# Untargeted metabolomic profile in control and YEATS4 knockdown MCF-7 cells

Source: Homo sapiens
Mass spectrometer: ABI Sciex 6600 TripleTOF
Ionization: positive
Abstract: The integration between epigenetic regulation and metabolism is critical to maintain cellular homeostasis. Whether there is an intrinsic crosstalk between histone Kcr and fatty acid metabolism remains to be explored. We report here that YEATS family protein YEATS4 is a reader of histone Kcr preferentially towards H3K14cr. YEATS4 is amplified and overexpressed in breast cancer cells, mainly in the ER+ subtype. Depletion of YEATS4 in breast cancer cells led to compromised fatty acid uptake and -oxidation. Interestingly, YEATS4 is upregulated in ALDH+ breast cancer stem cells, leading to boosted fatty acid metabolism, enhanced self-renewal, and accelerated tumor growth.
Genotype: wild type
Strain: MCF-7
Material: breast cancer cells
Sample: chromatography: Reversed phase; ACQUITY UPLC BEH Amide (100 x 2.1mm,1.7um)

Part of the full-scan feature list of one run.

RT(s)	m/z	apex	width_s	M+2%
385	951.330	2.4e3	3	-
385	172.077	2.3e3	3	-
385	275.063	1.5e3	3	-
385	378.189	1.3e3	3	-
386	252.117	8.6e3	3	-
386	951.536	4.5e3	5	-
386	433.222	3.0e3	3	-
386	951.133	2.1e3	3	-
386	429.216	1.7e3	3	-
386	951.731	1.7e3	3	-
386	427.156	1.5e3	9	-
386	260.182	1.0e4	6	-
386	347.205	6.2e3	3	-
386	103.958	3.9e3	24	-
386	235.921	3.2e3	19	-
386	144.986	3.0e3	21	-
386	348.084	2.8e3	8	-
386	62.930	2.1e3	24	-
386	503.306	1.3e3	4	-
386	573.786	1.3e3	3	-
387	415.160	1.2e4	3	-
387	431.133	5.6e3	3	-
387	201.206	3.1e3	3	-
387	393.176	2.7e3	3	-
387	931.492	1.5e3	6	-
388	219.105	4.8e3	3	-
388	220.902	3.8e3	20	-
388	178.064	2.1e3	18	-
388	214.067	1.9e3	14	-
388	374.052	1.4e3	15	-
388	198.091	6.6e3	16	-
388	362.099	2.6e3	10	-
388	784.490	2.5e3	4	-
388	187.078	2.4e3	3	-
388	545.352	2.0e3	9	-
388	125.094	1.9e3	30	-
388	389.182	1.8e3	3	-
388	759.442	1.5e3	5	-
388	1083.285	1.4e3	3	-
389	98.978	7.1e3	28	-
389	387.203	3.7e3	4	-
389	807.434	3.1e3	5	-
389	889.025	1.7e3	4	-
390	227.111	7.8e3	3	-
390	862.499	1.5e3	4	-
390	888.782	1.4e3	6	-
391	256.104	6.6e3	6	-
391	285.130	5.5e3	5	-
391	495.203	3.9e3	5	-
391	473.218	3.1e3	4	-
391	412.154	2.0e3	14	-
391	169.139	2.0e3	27	-
391	235.099	1.9e3	4	-
391	789.422	1.4e3	5	-
391	222.900	3.3e3	20	-
391	551.268	3.3e3	5	-
391	529.282	2.5e3	4	-
391	531.215	2.3e3	3	-
391	257.078	1.7e3	4	-
391	215.089	1.6e3	3	-
391	937.481	1.5e3	6	-
391	697.357	1.4e3	5	-
392	274.114	5.9e3	4	-
392	279.170	4.1e3	72	-
392	634.357	2.8e3	9	-
392	267.105	2.7e3	4	-
392	513.146	2.5e3	4	-
392	373.187	2.3e3	3	-
392	347.206	2.0e3	4	-
392	105.957	1.8e3	21	-
392	270.154	1.5e3	14	-
392	368.035	1.4e3	16	-
392	670.362	1.3e3	4	-
393	276.129	1.0e4	5	-
393	399.202	9.0e3	4	-
393	536.133	4.6e3	4	-
393	353.950	3.0e3	24	-
393	241.137	2.3e3	4	-
393	558.118	2.1e3	4	-
393	498.288	1.5e3	3	-
393	983.489	1.3e3	4	-
393	316.162	8.8e3	3	-
393	622.306	6.3e3	4	-
393	249.117	4.5e3	4	-
393	298.112	3.0e3	5	-
393	600.325	2.8e3	4	-
393	582.273	2.1e3	3	-
393	445.172	1.7e3	3	-
393	355.948	1.6e3	23	-
393	560.293	1.4e3	4	-
393	638.282	1.4e3	4	-
393	314.088	1.4e3	4	-
394	417.225	6.1e3	4	-
394	472.295	4.3e3	2	-
394	236.651	3.7e3	4	-
394	355.106	3.2e3	7	-
394	1181.080	1.8e3	3	-
394	441.189	1.6e3	6	-
394	271.115	1.5e3	5	-
395	373.093	5.2e3	3	-
